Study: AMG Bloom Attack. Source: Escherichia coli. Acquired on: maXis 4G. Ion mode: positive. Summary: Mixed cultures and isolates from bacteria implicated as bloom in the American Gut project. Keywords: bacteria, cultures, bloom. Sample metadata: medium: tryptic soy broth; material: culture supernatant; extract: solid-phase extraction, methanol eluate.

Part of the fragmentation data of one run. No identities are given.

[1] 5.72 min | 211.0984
211.099 100
86.077 17
98.036 11
154.038 8
183.109 8
114.067 5
138.096 4
87.079 3
139.103 2
169.060 2
184.105 2
155.119 2
195.003 2
126.095 2
153.995 2
166.992 2
155.052 1
168.111 1

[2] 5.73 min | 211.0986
211.099 100
86.076 11
154.042 8
138.095 7
183.107 7
192.120 2
194.041 2
152.038 2
98.037 2
184.110 2
167.118 2
190.992 2
194.081 2
113.007 2
182.979 1
140.117 1
170.968 1
155.046 1

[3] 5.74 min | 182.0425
182.043 100
155.090 31
122.057 23
153.105 21
164.036 18
140.040 17
137.022 17
164.970 14
114.048 13
146.950 13
156.084 13
110.074 13
121.033 13
132.036 12
93.050 12
175.052 12
169.067 12
98.988 11

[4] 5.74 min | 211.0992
211.099 100
86.077 31
98.038 11
183.113 11
154.040 5
114.068 4
95.068 3
81.055 2
126.019 2
155.964 2
138.097 1
140.114 1
189.042 1
168.015 1
110.050 1
148.979 1
156.079 1

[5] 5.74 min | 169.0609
169.062 100
128.054 10
125.044 9
140.097 8
141.074 8
98.040 8
138.042 8
124.069 7
143.014 7
151.029 7
151.106 7
154.030 6
85.053 5

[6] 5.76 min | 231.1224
86.080 100
231.120 63
118.075 14
146.071 13
203.082 13
147.082 12
148.056 11
117.998 10
153.041 10
187.048 9
213.062 8
212.146 8
125.041 6
118.055 5

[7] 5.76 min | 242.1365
225.112 100
242.133 66
84.063 59
86.077 35
181.060 29
113.082 21
113.010 17
215.073 16
101.087 16
178.963 15
197.078 15
95.018 14
153.113 14
197.110 13
198.178 11
133.945 10
120.039 10
198.913 10

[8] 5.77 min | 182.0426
182.043 100
140.037 22
155.083 21
164.035 17
135.057 15
180.094 15
96.951 13
125.043 12
86.078 10
101.963 10
139.059 10
127.095 10
138.036 10
110.059 9
112.032 9
112.062 9
114.068 8
140.084 8

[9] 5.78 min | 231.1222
86.077 100
231.119 15
182.066 11
203.087 8
120.046 7
213.100 7
108.014 6

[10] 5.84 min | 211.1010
211.100 100
154.043 20
86.079 19
183.109 8
114.067 7
98.040 6
155.121 4
194.082 3
138.108 3
193.096 2
152.044 2
97.054 2
127.064 2
178.091 2
155.054 2
190.905 2
184.109 2
140.117 2

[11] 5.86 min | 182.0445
182.044 100
153.106 51
155.088 37
169.025 22
138.037 19
152.927 14
154.107 12
163.044 12
121.049 11
145.078 11
131.962 10
85.058 10
111.076 10
163.070 10
127.091 9
166.072 8
168.067 6

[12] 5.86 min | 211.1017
211.102 100
86.078 21
114.067 5
183.114 4
154.041 3
98.040 3
138.100 2
155.120 2
111.094 2
112.076 2
87.075 2
156.047 1
113.076 1
127.061 1
183.183 1
113.050 1
165.106 1
166.001 1
